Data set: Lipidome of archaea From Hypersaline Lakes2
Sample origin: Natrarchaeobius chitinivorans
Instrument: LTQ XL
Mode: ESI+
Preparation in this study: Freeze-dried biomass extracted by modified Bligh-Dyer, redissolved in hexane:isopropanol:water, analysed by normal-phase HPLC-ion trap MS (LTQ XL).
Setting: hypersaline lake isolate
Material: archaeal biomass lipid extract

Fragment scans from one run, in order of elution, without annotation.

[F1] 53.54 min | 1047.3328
# mz | I(rel)
547.5342 | 340
569.4714 | 238
906.6003 | 293
954.0478 | 238
963.3660 | 240
971.4805 | 296
972.3857 | 419
1002.4299 | 789
1024.7339 | 544
1025.7794 | 252
1026.6478 | 290
1029.5028 | 359
1032.1531 | 253
1033.4497 | 771
1035.7297 | 319
1038.1932 | 389
1039.8569 | 296
1044.8984 | 1000

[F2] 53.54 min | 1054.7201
# mz | I(rel)
569.4764 | 168
585.3173 | 347
878.7127 | 410
879.6413 | 158
886.5852 | 252
926.2735 | 166
982.6171 | 788
983.3076 | 305
990.5076 | 262
991.4858 | 264
993.8266 | 1000
1009.4868 | 516
1025.7881 | 178
1029.4141 | 498
1031.8011 | 178
1036.4279 | 214
1043.3615 | 192
1052.9907 | 552

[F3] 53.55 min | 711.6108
# mz | I(rel)
177.1011 | 136
221.2408 | 179
229.9634 | 157
265.2999 | 112
273.7800 | 130
295.8123 | 139
309.3695 | 101
313.3092 | 114
342.1051 | 175
357.3341 | 142
363.8090 | 165
385.9443 | 136
590.9883 | 416
591.6630 | 218
680.9988 | 141
681.8406 | 104
693.8746 | 114
703.2209 | 1000

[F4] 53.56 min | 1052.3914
# mz | I(rel)
569.4802 | 392
570.5932 | 211
879.7054 | 325
926.9448 | 236
982.9382 | 385
983.9280 | 1000
985.1955 | 219
991.8066 | 222
1010.7090 | 600
1013.4644 | 202
1025.5269 | 205
1026.4944 | 340
1029.0435 | 440
1030.0742 | 205
1032.8177 | 364
1033.5232 | 231
1040.2266 | 206
1049.8657 | 419

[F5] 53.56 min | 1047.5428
# mz | I(rel)
547.2953 | 392
878.7835 | 607
971.9329 | 801
982.6924 | 722
996.6333 | 364
1002.3152 | 1000
1002.9977 | 790
1009.4461 | 358
1024.8682 | 756
1026.1792 | 426
1027.2725 | 546
1029.3716 | 709
1033.1025 | 806
1034.0173 | 482
1042.3289 | 419
1044.9724 | 932
1045.7341 | 440
1047.5510 | 865

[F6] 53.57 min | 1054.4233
# mz | I(rel)
585.3511 | 585
878.7292 | 462
883.6826 | 231
934.2077 | 259
982.6826 | 391
990.9600 | 1000
991.9055 | 322
992.6105 | 279
993.6866 | 623
1002.6086 | 232
1012.2815 | 202
1016.9547 | 217
1022.8079 | 273
1028.0422 | 253
1035.6719 | 373
1036.6097 | 359
1041.3212 | 240
1052.6748 | 630

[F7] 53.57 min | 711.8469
# mz | I(rel)
177.1612 | 82
221.2764 | 136
229.8462 | 70
251.7989 | 86
273.8027 | 93
295.7506 | 88
309.2202 | 73
313.3488 | 81
320.0182 | 67
341.9454 | 160
357.3952 | 97
363.9703 | 120
385.7475 | 81
591.1418 | 407
659.2399 | 165
681.0611 | 87
694.6240 | 108
703.2074 | 1000

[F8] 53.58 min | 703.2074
# mz | I(rel)
207.7581 | 170
250.7325 | 247
251.7572 | 348
265.2570 | 460
274.0224 | 157
282.7482 | 277
309.3012 | 186
313.3353 | 259
385.9180 | 432
407.8065 | 204
516.2938 | 196
582.7037 | 210
591.1359 | 1000
637.2574 | 211
647.7100 | 170
658.9567 | 277
659.7385 | 238
680.9909 | 352

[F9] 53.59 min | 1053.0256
# mz | I(rel)
777.7486 | 291
839.4034 | 505
876.9212 | 322
880.6475 | 265
883.6384 | 812
922.3834 | 386
990.9023 | 1000
1015.4363 | 656
1026.2136 | 443
1027.9231 | 756
1029.3848 | 312
1032.2899 | 840
1033.4136 | 573
1037.5566 | 378
1039.4711 | 360
1043.9929 | 620
1046.1102 | 293
1051.0350 | 451

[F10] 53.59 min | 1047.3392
# mz | I(rel)
569.4331 | 167
971.7875 | 145
982.6713 | 240
983.4175 | 130
988.6777 | 137
1002.5186 | 610
1009.8526 | 132
1017.8635 | 245
1018.9700 | 183
1025.3318 | 662
1026.6907 | 211
1027.4639 | 269
1029.9042 | 278
1033.1471 | 917
1038.6167 | 138
1041.7328 | 142
1044.9022 | 1000
1045.6493 | 558

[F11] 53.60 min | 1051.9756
# mz | I(rel)
569.4414 | 626
570.4618 | 271
826.4346 | 213
876.9691 | 331
878.7087 | 370
879.7695 | 328
881.0217 | 144
926.4563 | 189
927.2300 | 233
983.4531 | 1000
984.4294 | 513
1009.7365 | 426
1010.6362 | 309
1019.6240 | 267
1026.2344 | 255
1037.6394 | 207
1049.2441 | 664
1050.4673 | 239

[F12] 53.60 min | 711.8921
# mz | I(rel)
177.1079 | 99
221.2097 | 77
229.7657 | 82
251.7833 | 117
295.7415 | 84
309.2356 | 81
313.3246 | 73
319.8670 | 75
342.0045 | 129
357.2588 | 106
363.9074 | 117
385.7365 | 74
591.1550 | 344
592.1633 | 103
659.3007 | 123
681.2599 | 114
694.6636 | 83
703.2967 | 1000

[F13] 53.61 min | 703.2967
# mz | I(rel)
177.1570 | 209
229.7549 | 350
251.7326 | 133
295.8126 | 250
313.3871 | 191
319.7535 | 185
326.1875 | 118
341.8469 | 479
357.3475 | 214
361.7225 | 123
364.0650 | 210
385.7809 | 209
540.0320 | 156
591.1887 | 1000
612.7089 | 153
658.8914 | 380
659.7469 | 175
681.2580 | 765

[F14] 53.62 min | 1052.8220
# mz | I(rel)
569.3716 | 395
861.4284 | 399
878.0932 | 674
982.4410 | 620
984.3982 | 911
985.7600 | 509
991.0688 | 554
996.4851 | 592
1006.7158 | 484
1010.9565 | 534
1019.9593 | 887
1020.7399 | 973
1026.6895 | 391
1032.9097 | 694
1033.7982 | 1000
1041.2920 | 684
1042.6448 | 500
1050.5234 | 434

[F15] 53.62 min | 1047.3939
# mz | I(rel)
529.3775 | 129
569.3782 | 200
878.7056 | 291
972.3078 | 213
982.7119 | 156
999.3918 | 129
1002.5364 | 1000
1007.6284 | 143
1024.8561 | 174
1026.6970 | 302
1029.6885 | 217
1030.6597 | 154
1031.4309 | 159
1033.2408 | 593
1037.4620 | 198
1042.0015 | 163
1044.8350 | 461
1045.7528 | 949

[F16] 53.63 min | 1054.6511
# mz | I(rel)
878.7286 | 897
883.6950 | 279
982.6914 | 344
990.6470 | 476
991.6504 | 856
993.8250 | 1000
1009.3198 | 349
1009.9600 | 379
1010.9162 | 252
1018.2441 | 286
1026.3616 | 427
1029.3215 | 467
1031.8981 | 254
1034.2600 | 297
1035.5923 | 243
1036.5181 | 241
1037.6541 | 342
1052.4954 | 556

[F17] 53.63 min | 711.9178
# mz | I(rel)
177.1445 | 119
221.2139 | 120
229.7888 | 95
251.7258 | 88
341.8703 | 155
357.3361 | 81
363.8575 | 108
385.9630 | 92
590.9146 | 205
591.6974 | 236
659.2032 | 148
680.9687 | 83
681.7728 | 84
692.9404 | 85
693.7740 | 85
694.7234 | 95
703.2226 | 1000
704.2952 | 111

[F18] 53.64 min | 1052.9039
# mz | I(rel)
569.4355 | 514
857.9129 | 508
876.1299 | 348
934.1697 | 741
969.1503 | 551
973.8392 | 404
983.7224 | 843
984.5935 | 766
991.4544 | 427
992.2483 | 416
997.1413 | 352
1025.8037 | 418
1033.0270 | 366
1033.6799 | 456
1034.7719 | 720
1036.2458 | 527
1041.4525 | 732
1050.2969 | 1000

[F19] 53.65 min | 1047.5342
# mz | I(rel)
547.4620 | 218
569.2898 | 169
878.5899 | 170
972.0173 | 571
972.8250 | 143
982.7524 | 176
1002.5357 | 1000
1007.3134 | 159
1009.8806 | 235
1018.8170 | 148
1025.2007 | 280
1029.5691 | 375
1030.8530 | 202
1033.0964 | 600
1033.9392 | 168
1035.7263 | 274
1044.8539 | 231
1045.6650 | 327

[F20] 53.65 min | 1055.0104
# mz | I(rel)
569.3589 | 55
780.6221 | 50
837.2504 | 72
878.5472 | 227
883.8705 | 79
886.5967 | 182
937.1746 | 110
937.8442 | 83
982.7698 | 160
990.6003 | 126
991.5372 | 162
993.9499 | 1000
1009.7578 | 214
1010.7009 | 52
1018.8711 | 52
1029.3959 | 186
1035.6527 | 61
1052.7897 | 93

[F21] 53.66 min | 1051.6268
# mz | I(rel)
569.3278 | 555
570.3303 | 238
826.7237 | 152
876.0187 | 365
876.9080 | 258
878.6201 | 481
879.7664 | 209
926.4993 | 279
927.3257 | 182
928.6335 | 169
983.0887 | 1000
984.0325 | 743
1009.8855 | 516
1010.7751 | 290
1018.5964 | 282
1025.6213 | 139
1037.4603 | 147
1049.0464 | 249

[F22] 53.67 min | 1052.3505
# mz | I(rel)
569.3873 | 418
857.7088 | 309
876.1230 | 394
926.3674 | 255
983.6019 | 1000
984.3140 | 836
985.1072 | 504
986.0309 | 391
987.4695 | 401
1010.9736 | 250
1011.9817 | 450
1014.7267 | 284
1018.4270 | 315
1026.2097 | 449
1032.6626 | 377
1037.9489 | 370
1049.7205 | 717
1050.6429 | 311

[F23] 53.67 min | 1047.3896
# mz | I(rel)
338.3869 | 234
569.4214 | 323
865.0942 | 219
875.6354 | 435
878.7522 | 328
972.0017 | 738
1002.3533 | 1000
1003.1266 | 344
1009.7664 | 212
1025.2240 | 325
1026.0164 | 262
1027.7563 | 287
1029.2463 | 447
1030.0732 | 375
1033.2434 | 962
1040.4325 | 206
1044.7485 | 542
1045.5315 | 673

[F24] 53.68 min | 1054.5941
# mz | I(rel)
585.3691 | 235
742.4977 | 198
826.0392 | 165
878.7729 | 509
884.1286 | 372
982.5420 | 455
990.8720 | 888
992.0969 | 1000
993.4996 | 965
1009.6284 | 286
1018.4712 | 298
1025.3462 | 192
1026.5117 | 239
1027.1998 | 175
1029.1821 | 518
1033.6609 | 443
1037.0208 | 193
1051.9485 | 327

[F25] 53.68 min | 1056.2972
# mz | I(rel)
569.3040 | 61
765.6020 | 47
837.0579 | 46
878.6702 | 151
879.7144 | 91
886.5464 | 134
887.3677 | 161
937.4501 | 175
983.0495 | 83
983.8499 | 52
991.4941 | 130
993.9963 | 1000
994.9041 | 260
1009.6172 | 120
1010.7737 | 72
1018.6533 | 55
1029.5066 | 184
1030.3914 | 98

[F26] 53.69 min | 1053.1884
# mz | I(rel)
585.4073 | 782
839.8290 | 299
915.2498 | 323
924.9024 | 394
981.4260 | 382
982.3938 | 384
985.4503 | 622
988.8576 | 345
991.6672 | 537
996.6357 | 926
1015.5786 | 312
1030.4589 | 312
1031.7993 | 963
1032.7031 | 732
1035.4309 | 344
1036.4559 | 406
1041.1504 | 854
1050.7075 | 1000

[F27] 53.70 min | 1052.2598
# mz | I(rel)
569.3632 | 320
570.4409 | 294
571.5485 | 166
878.5645 | 218
927.3919 | 178
983.4968 | 1000
984.3854 | 490
1009.7776 | 232
1010.5981 | 170
1011.6722 | 232
1019.3194 | 748
1025.8882 | 490
1028.8627 | 359
1032.5951 | 366
1033.6482 | 177
1037.4486 | 209
1038.5660 | 187
1049.8066 | 536

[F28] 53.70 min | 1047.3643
# mz | I(rel)
547.3124 | 273
569.4949 | 253
865.1577 | 281
875.8904 | 240
878.5103 | 357
963.4841 | 272
971.8562 | 384
982.7910 | 968
1002.6349 | 699
1003.4781 | 222
1024.7937 | 277
1025.9026 | 407
1026.9343 | 248
1028.1189 | 226
1033.2502 | 1000
1036.0625 | 768
1040.1448 | 409
1044.9062 | 940

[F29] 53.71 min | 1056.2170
# mz | I(rel)
569.3838 | 69
837.3818 | 95
875.9670 | 73
878.8225 | 207
879.8464 | 113
883.7861 | 109
886.5615 | 123
887.3688 | 290
937.4011 | 138
938.1279 | 80
983.0127 | 134
983.8463 | 73
994.0208 | 1000
994.8231 | 388
1009.6717 | 190
1010.7593 | 109
1029.5801 | 335
1030.4679 | 116

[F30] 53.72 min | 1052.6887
# mz | I(rel)
390.1749 | 211
569.5889 | 506
878.0418 | 456
983.5949 | 1000
984.4233 | 550
985.7461 | 385
988.1568 | 271
990.7654 | 271
995.7772 | 198
1011.8572 | 303
1015.4120 | 263
1020.8780 | 441
1026.5413 | 846
1029.2892 | 401
1030.9469 | 195
1032.5522 | 322
1045.2560 | 246
1050.7451 | 354

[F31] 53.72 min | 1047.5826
# mz | I(rel)
547.3373 | 260
569.4140 | 166
875.6113 | 214
878.7092 | 140
879.7274 | 110
962.8696 | 123
972.0546 | 335
982.6733 | 184
1002.5721 | 1000
1009.8479 | 256
1018.2419 | 154
1025.0105 | 167
1029.3877 | 237
1032.9097 | 197
1033.7234 | 173
1035.6311 | 185
1042.0151 | 141
1045.3062 | 488

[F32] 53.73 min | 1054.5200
# mz | I(rel)
585.4526 | 400
878.7712 | 503
884.1504 | 248
886.6138 | 258
934.8489 | 330
985.0534 | 216
990.7590 | 600
991.4883 | 794
993.7405 | 1000
1009.4788 | 539
1018.2148 | 402
1024.5131 | 295
1026.8193 | 409
1032.6366 | 275
1036.2798 | 287
1038.8684 | 353
1041.8911 | 238
1052.3635 | 440

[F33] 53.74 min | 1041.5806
# mz | I(rel)
529.4428 | 168
547.5351 | 391
878.6736 | 154
906.5272 | 269
913.4869 | 171
963.1810 | 296
971.6030 | 345
972.4482 | 637
973.1937 | 128
996.4573 | 182
998.4622 | 167
1002.1921 | 1000
1003.0235 | 851
1009.7422 | 177
1025.6716 | 141
1034.2517 | 204
1038.7549 | 705
1039.6010 | 332

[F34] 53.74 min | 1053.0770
# mz | I(rel)
840.1900 | 404
876.6695 | 486
879.5778 | 443
883.6855 | 523
899.6636 | 514
928.8463 | 440
991.0244 | 476
992.3026 | 375
1008.0317 | 408
1022.7630 | 509
1025.0361 | 405
1030.7080 | 1000
1032.9185 | 692
1035.3036 | 604
1036.6674 | 876
1037.9600 | 932
1042.5466 | 467
1050.6564 | 922

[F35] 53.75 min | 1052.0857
# mz | I(rel)
569.2919 | 846
570.4099 | 463
875.8794 | 388
876.8813 | 512
878.9225 | 340
927.6159 | 389
982.8411 | 468
983.8226 | 1000
987.8516 | 358
1010.3182 | 429
1011.9304 | 354
1019.3501 | 469
1020.4246 | 363
1025.8914 | 374
1031.5308 | 310
1032.8397 | 380
1049.2573 | 289
1050.1062 | 367

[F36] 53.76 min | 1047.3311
# mz | I(rel)
569.4841 | 273
878.7607 | 395
963.1092 | 196
982.6641 | 355
998.1789 | 178
1002.2119 | 345
1002.8203 | 332
1009.7028 | 361
1015.6935 | 174
1018.4402 | 374
1024.0464 | 222
1025.0714 | 305
1029.9460 | 243
1030.7908 | 183
1033.3667 | 562
1041.7498 | 275
1044.6616 | 751
1045.5984 | 1000

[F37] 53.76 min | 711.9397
# mz | I(rel)
177.2052 | 123
221.2207 | 173
229.9074 | 118
265.2878 | 116
273.9095 | 146
313.2669 | 135
341.9176 | 175
357.3083 | 150
363.6637 | 159
590.8788 | 334
591.6559 | 285
659.2586 | 153
681.6891 | 176
693.1935 | 140
694.3295 | 277
701.7977 | 121
703.0519 | 1000
703.7840 | 415

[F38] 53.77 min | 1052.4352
# mz | I(rel)
569.4637 | 1000
570.4991 | 616
786.5764 | 311
827.0777 | 346
875.8251 | 456
965.7902 | 335
983.2621 | 709
984.2165 | 803
984.9397 | 699
996.0750 | 696
1011.0029 | 652
1011.8181 | 734
1026.8848 | 413
1030.1985 | 476
1032.3728 | 991
1033.3878 | 385
1038.0027 | 512
1043.9037 | 554

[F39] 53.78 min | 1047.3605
# mz | I(rel)
569.4271 | 313
878.7253 | 344
915.4896 | 192
963.1453 | 305
971.6019 | 221
972.4206 | 365
982.6560 | 228
1002.3692 | 910
1009.6011 | 352
1018.1003 | 301
1024.2334 | 258
1026.0632 | 285
1027.1821 | 271
1029.6132 | 467
1033.1051 | 928
1033.9797 | 241
1035.4377 | 307
1045.0305 | 1000

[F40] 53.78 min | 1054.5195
# mz | I(rel)
585.2299 | 437
586.2689 | 215
840.2305 | 178
878.7849 | 665
886.9162 | 241
981.5901 | 173
990.6970 | 605
991.4783 | 563
992.1841 | 282
993.7338 | 1000
1009.6324 | 615
1026.6049 | 501
1027.5247 | 343
1031.9611 | 252
1035.9594 | 282
1037.5469 | 239
1046.6503 | 181
1052.7378 | 406

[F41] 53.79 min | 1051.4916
# mz | I(rel)
569.4109 | 501
570.3268 | 207
876.1686 | 366
878.6854 | 323
879.8395 | 91
926.5654 | 222
927.2682 | 118
974.5384 | 141
981.0001 | 102
983.1043 | 1000
983.7980 | 261
984.5308 | 333
1009.7791 | 517
1010.5837 | 275
1018.5524 | 271
1019.1611 | 179
1048.9945 | 169
1049.7902 | 161

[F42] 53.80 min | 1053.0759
# mz | I(rel)
787.5248 | 233
857.9249 | 232
943.4136 | 233
954.4045 | 371
973.2847 | 284
984.6481 | 519
988.1611 | 255
990.5573 | 454
991.5029 | 1000
1006.8815 | 244
1009.6531 | 307
1011.5472 | 264
1026.4730 | 707
1032.5382 | 245
1035.1221 | 422
1038.4971 | 256
1047.8156 | 242
1050.6245 | 559

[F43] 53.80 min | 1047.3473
# mz | I(rel)
547.3602 | 295
569.4702 | 203
875.7121 | 321
878.7095 | 331
963.1813 | 190
972.0538 | 563
982.7993 | 515
1002.3987 | 585
1007.2305 | 291
1009.6547 | 442
1018.3226 | 293
1024.7002 | 307
1027.6240 | 195
1029.4913 | 1000
1030.4513 | 344
1033.2771 | 889
1041.6599 | 158
1044.9252 | 365

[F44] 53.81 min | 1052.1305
# mz | I(rel)
569.4727 | 641
570.4913 | 208
876.2222 | 312
877.1528 | 203
878.6152 | 281
879.6866 | 204
926.7583 | 197
927.8079 | 240
982.4604 | 186
983.6147 | 1000
984.4509 | 564
985.2245 | 196
996.5735 | 232
1009.8425 | 338
1010.7487 | 279
1019.1094 | 331
1020.2733 | 177
1037.8535 | 197

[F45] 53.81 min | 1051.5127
# mz | I(rel)
569.4138 | 561
570.3935 | 228
875.9411 | 280
876.7441 | 119
878.6266 | 476
879.6135 | 234
926.6520 | 283
982.5817 | 379
983.4653 | 1000
984.4310 | 210
987.2745 | 105
1009.7258 | 382
1010.6144 | 350
1011.5900 | 146
1018.8204 | 409
1036.9420 | 144
1048.9094 | 344
1049.8674 | 162

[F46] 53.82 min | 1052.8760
# mz | I(rel)
777.6507 | 360
858.7275 | 362
889.4092 | 286
984.7884 | 413
985.3936 | 304
990.6722 | 283
1009.7471 | 375
1011.0517 | 376
1017.8950 | 298
1020.3069 | 605
1020.9518 | 300
1026.4075 | 589
1029.8853 | 586
1030.8772 | 295
1031.8235 | 888
1032.8287 | 362
1035.9141 | 1000
1050.5874 | 387

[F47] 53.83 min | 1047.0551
# mz | I(rel)
384.2631 | 252
406.4486 | 182
975.4689 | 196
1020.6398 | 252
1023.7129 | 329
1024.3456 | 217
1025.0342 | 528
1025.8610 | 169
1026.6907 | 293
1027.6082 | 495
1030.2692 | 187
1031.0569 | 154
1032.9762 | 1000
1033.8539 | 632
1037.8079 | 232
1042.8621 | 178
1044.4197 | 801
1045.4731 | 470

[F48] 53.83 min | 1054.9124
# mz | I(rel)
569.4671 | 154
585.3396 | 107
837.2713 | 120
878.6995 | 264
884.5146 | 115
886.6958 | 376
937.4338 | 233
982.6199 | 128
983.3677 | 99
990.8257 | 198
993.8989 | 1000
1009.5986 | 323
1010.7852 | 125
1028.7642 | 99
1029.5565 | 117
1030.9041 | 84
1038.2550 | 149
1052.7727 | 246

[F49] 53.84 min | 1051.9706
# mz | I(rel)
569.5334 | 339
570.5574 | 166
875.8044 | 323
878.6022 | 166
879.5650 | 123
926.6287 | 185
983.3289 | 1000
984.3161 | 434
1000.7480 | 120
1009.7368 | 218
1010.6464 | 274
1011.8997 | 153
1018.2129 | 180
1019.1758 | 143
1025.8330 | 195
1037.7019 | 199
1048.9407 | 339
1050.0258 | 154

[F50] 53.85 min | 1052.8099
# mz | I(rel)
570.4024 | 264
876.4598 | 459
884.1350 | 539
928.1284 | 278
983.9861 | 450
985.3338 | 519
990.6091 | 877
992.1248 | 294
1009.8840 | 542
1011.8698 | 521
1017.2685 | 372
1019.5918 | 299
1026.4042 | 1000
1034.9741 | 319
1035.7933 | 763
1038.4641 | 311
1044.7273 | 324
1050.9061 | 979

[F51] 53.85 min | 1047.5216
# mz | I(rel)
569.3322 | 346
864.9637 | 309
878.7412 | 326
972.0246 | 1000
982.8688 | 420
1002.3272 | 940
1002.9761 | 683
1009.7102 | 582
1010.7109 | 258
1025.3729 | 298
1029.7598 | 857
1032.9971 | 948
1033.9050 | 562
1035.3572 | 354
1036.0996 | 237
1042.0999 | 277
1044.7822 | 296
1045.7295 | 898

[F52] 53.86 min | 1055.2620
# mz | I(rel)
569.4561 | 115
875.8729 | 77
878.6895 | 159
879.7321 | 82
883.9415 | 68
886.6376 | 157
887.2419 | 185
937.1734 | 81
982.7155 | 161
983.3685 | 105
990.8745 | 138
993.9473 | 1000
994.8679 | 108
1009.5349 | 212
1010.8066 | 108
1029.4441 | 229
1039.3158 | 114
1053.2070 | 120

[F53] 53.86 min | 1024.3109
# mz | I(rel)
265.0421 | 239
685.7687 | 387
748.6453 | 314
837.2560 | 206
929.6420 | 220
934.2971 | 207
937.7823 | 175
948.0059 | 199
960.4828 | 305
977.1839 | 223
979.4067 | 666
984.7191 | 530
986.0461 | 569
986.7975 | 586
988.6763 | 1000
993.2622 | 671
995.7151 | 285
1021.8914 | 271

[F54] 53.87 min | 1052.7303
# mz | I(rel)
585.5153 | 401
964.7928 | 489
983.4612 | 433
984.3851 | 446
985.4930 | 566
986.6266 | 533
990.7661 | 573
991.5612 | 412
1013.7343 | 379
1021.3660 | 966
1029.5986 | 940
1030.4856 | 451
1031.3970 | 696
1032.6671 | 515
1035.3342 | 611
1038.9583 | 514
1051.1014 | 1000
1052.7261 | 417

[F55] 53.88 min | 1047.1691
# mz | I(rel)
856.5057 | 218
982.9472 | 322
1002.5352 | 447
1008.0844 | 283
1009.5250 | 219
1019.3044 | 343
1023.3181 | 274
1024.4862 | 436
1030.6366 | 311
1032.6436 | 386
1033.5372 | 790
1034.3008 | 248
1035.3802 | 391
1036.5021 | 224
1039.6737 | 383
1042.0195 | 244
1044.6587 | 1000
1045.6102 | 999

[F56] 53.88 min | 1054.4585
# mz | I(rel)
569.4184 | 144
585.2446 | 266
765.6305 | 169
875.6895 | 196
878.8021 | 412
883.8043 | 310
962.9509 | 145
982.8557 | 156
990.8758 | 1000
992.4435 | 251
993.6743 | 630
1001.2596 | 148
1015.9218 | 159
1022.3476 | 122
1026.2955 | 421
1034.9368 | 113
1051.9277 | 216
1052.9535 | 488

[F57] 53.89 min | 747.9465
# mz | I(rel)
177.1837 | 200
221.1656 | 167
251.8011 | 120
265.2654 | 163
273.7969 | 205
341.3793 | 134
355.8805 | 221
378.0450 | 188
385.3806 | 151
399.7563 | 128
613.0004 | 401
613.6851 | 343
694.7075 | 131
717.2113 | 176
738.0095 | 408
738.9938 | 1000
739.7340 | 340
745.9722 | 122

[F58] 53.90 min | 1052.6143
# mz | I(rel)
569.4252 | 706
570.5056 | 379
840.2197 | 459
877.2695 | 455
983.2812 | 637
983.9421 | 1000
1008.2185 | 549
1010.8211 | 673
1013.5563 | 367
1020.1048 | 330
1025.2661 | 338
1026.3130 | 770
1031.0692 | 767
1032.0767 | 510
1032.6827 | 506
1038.2312 | 567
1049.9799 | 545
1051.0024 | 581

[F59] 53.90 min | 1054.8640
# mz | I(rel)
569.2722 | 112
765.6035 | 92
878.6987 | 295
883.7542 | 78
886.7484 | 354
937.1761 | 90
982.8962 | 179
990.9909 | 232
993.9483 | 1000
1009.6435 | 312
1010.6785 | 114
1027.7383 | 95
1029.3169 | 230
1030.0146 | 162
1032.0837 | 117
1036.0835 | 130
1038.9918 | 183
1052.9810 | 189

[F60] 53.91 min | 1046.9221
# mz | I(rel)
384.3222 | 135
406.3399 | 99
569.4808 | 98
878.8221 | 127
954.4036 | 103
970.1542 | 119
973.7634 | 104
1002.6714 | 245
1020.7447 | 194
1024.3086 | 292
1026.0659 | 245
1027.4606 | 592
1029.3230 | 126
1033.0372 | 1000
1038.1021 | 266
1042.0791 | 106
1044.1863 | 296
1045.0143 | 560

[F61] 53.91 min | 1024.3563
# mz | I(rel)
265.1099 | 120
685.7128 | 120
829.7975 | 124
916.5627 | 229
931.4247 | 521
979.6375 | 278
985.1785 | 358
986.5162 | 1000
989.1512 | 214
991.8362 | 263
992.8979 | 128
993.8521 | 276
994.7634 | 179
995.8079 | 216
1005.9333 | 143
1016.0701 | 236
1017.1497 | 135
1022.7905 | 241

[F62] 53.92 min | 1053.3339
# mz | I(rel)
585.2145 | 720
586.4014 | 382
872.8853 | 388
878.7180 | 891
884.0330 | 632
976.3513 | 401
991.1655 | 1000
991.8355 | 526
1017.0079 | 370
1022.8735 | 498
1032.8132 | 742
1035.0375 | 493
1036.0264 | 893
1036.7512 | 702
1041.6744 | 468
1048.1346 | 421
1050.4832 | 408
1051.4139 | 642

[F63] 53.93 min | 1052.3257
# mz | I(rel)
570.4976 | 566
876.9070 | 530
879.6650 | 396
880.5364 | 292
924.2062 | 345
981.7964 | 270
983.3125 | 729
984.3489 | 1000
990.6978 | 321
1010.4849 | 924
1011.7586 | 344
1019.0297 | 329
1021.3157 | 418
1031.6488 | 611
1035.8569 | 311
1038.8088 | 365
1045.1576 | 280
1049.8955 | 644

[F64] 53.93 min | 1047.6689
# mz | I(rel)
547.4030 | 149
569.4097 | 144
865.0325 | 141
878.7412 | 236
963.1533 | 134
971.5967 | 205
972.2925 | 628
982.8685 | 311
1002.4731 | 1000
1003.3840 | 150
1009.8740 | 329
1010.7672 | 118
1029.5839 | 547
1030.8954 | 199
1033.2059 | 258
1035.6031 | 244
1045.1895 | 442
1045.8767 | 240

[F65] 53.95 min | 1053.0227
# mz | I(rel)
879.7605 | 482
934.2188 | 650
953.1000 | 353
986.0471 | 398
989.1747 | 366
990.7438 | 550
991.7693 | 592
1009.6099 | 669
1017.7388 | 559
1018.8403 | 435
1021.3038 | 570
1031.3381 | 761
1034.8885 | 843
1035.7871 | 377
1039.3634 | 489
1042.1418 | 340
1044.6343 | 578
1050.9966 | 1000

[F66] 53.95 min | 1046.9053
# mz | I(rel)
931.7264 | 177
983.2979 | 179
1002.6434 | 337
1018.2170 | 159
1024.2617 | 290
1025.1776 | 307
1026.6355 | 889
1027.9697 | 248
1029.1382 | 172
1030.8345 | 199
1031.8998 | 245
1033.1655 | 644
1033.9722 | 211
1036.5574 | 275
1037.8025 | 310
1041.0695 | 307
1044.1251 | 1000
1045.0359 | 803

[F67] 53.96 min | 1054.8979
# mz | I(rel)
569.3592 | 98
765.6738 | 92
875.6899 | 101
878.8455 | 231
886.8298 | 243
937.1323 | 131
982.7925 | 260
983.6252 | 97
990.7276 | 160
991.6180 | 108
993.8877 | 1000
1009.6557 | 379
1029.2183 | 258
1029.8420 | 150
1031.0148 | 100
1035.7421 | 116
1038.6805 | 119
1052.6949 | 155

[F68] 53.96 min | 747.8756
# mz | I(rel)
177.1772 | 229
221.1459 | 227
251.8022 | 169
265.1126 | 142
273.7990 | 171
295.8833 | 176
309.2449 | 117
356.0181 | 181
378.1402 | 125
385.3538 | 193
399.8470 | 117
612.9919 | 447
613.7211 | 395
695.2390 | 145
717.7051 | 149
738.2164 | 1000
739.2247 | 782
745.6702 | 127

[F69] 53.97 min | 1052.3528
# mz | I(rel)
569.2670 | 747
570.3320 | 295
878.4882 | 446
880.9444 | 287
929.0698 | 277
983.7739 | 841
996.7529 | 431
1010.6750 | 780
1014.9477 | 294
1019.3547 | 493
1020.6041 | 842
1026.0802 | 1000
1029.5005 | 405
1031.3667 | 525
1032.7751 | 760
1034.5974 | 861
1036.9556 | 522
1049.7805 | 968

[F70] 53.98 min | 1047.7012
# mz | I(rel)
547.2745 | 151
569.4080 | 96
864.8757 | 162
878.7024 | 203
963.2773 | 163
971.9573 | 312
982.7679 | 144
1002.4586 | 1000
1003.3428 | 148
1007.3021 | 146
1009.6115 | 172
1010.7220 | 97
1025.0581 | 179
1027.2982 | 91
1029.5630 | 96
1035.5234 | 133
1045.1301 | 169
1046.0818 | 315

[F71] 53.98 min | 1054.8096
# mz | I(rel)
569.4013 | 91
585.2503 | 109
837.2612 | 121
878.6101 | 323
886.9648 | 242
937.2161 | 181
991.1809 | 189
991.8918 | 97
993.8997 | 1000
1009.6416 | 90
1026.4623 | 115
1028.4126 | 83
1029.4233 | 352
1031.9930 | 115
1037.9581 | 125
1039.2888 | 129
1044.6511 | 83
1052.5513 | 153

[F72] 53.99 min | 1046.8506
# mz | I(rel)
384.4258 | 134
406.3262 | 150
953.0574 | 134
971.7737 | 144
975.7465 | 148
985.8194 | 146
1002.4028 | 275
1009.7964 | 226
1013.6890 | 151
1023.2221 | 218
1024.5886 | 525
1027.6890 | 153
1030.1219 | 173
1031.3423 | 180
1033.1194 | 725
1035.3477 | 132
1042.2925 | 136
1044.4543 | 1000

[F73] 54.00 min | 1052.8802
# mz | I(rel)
585.2059 | 356
839.8414 | 694
877.9411 | 364
878.7986 | 390
927.8450 | 355
934.4767 | 509
985.2015 | 348
1004.7266 | 330
1022.5792 | 345
1026.5363 | 377
1028.9813 | 666
1030.4313 | 397
1032.4984 | 1000
1033.3296 | 551
1034.9395 | 388
1036.0908 | 747
1050.6191 | 627
1051.2974 | 388

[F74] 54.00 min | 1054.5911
# mz | I(rel)
585.5366 | 263
878.7714 | 156
884.3713 | 195
886.5624 | 205
926.3792 | 150
937.1343 | 246
982.7435 | 197
990.8281 | 356
992.0726 | 253
993.9268 | 1000
1009.8340 | 341
1020.8526 | 208
1027.0106 | 149
1030.2964 | 214
1035.9248 | 225
1037.3749 | 201
1041.0497 | 156
1052.8359 | 561
